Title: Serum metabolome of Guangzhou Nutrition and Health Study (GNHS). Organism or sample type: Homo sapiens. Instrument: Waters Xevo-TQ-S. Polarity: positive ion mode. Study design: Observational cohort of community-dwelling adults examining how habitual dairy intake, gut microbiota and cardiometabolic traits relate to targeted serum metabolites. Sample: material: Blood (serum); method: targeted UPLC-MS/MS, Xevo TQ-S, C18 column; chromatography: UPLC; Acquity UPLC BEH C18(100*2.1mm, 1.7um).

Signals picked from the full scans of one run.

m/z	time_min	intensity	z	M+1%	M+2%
270.000	4.06	1.0e5	-	-	-
267.000	4.30	2.6e4	-	-	-
267.000	4.52	1.3e4	-	-	-
270.000	4.53	1.2e4	-	-	-
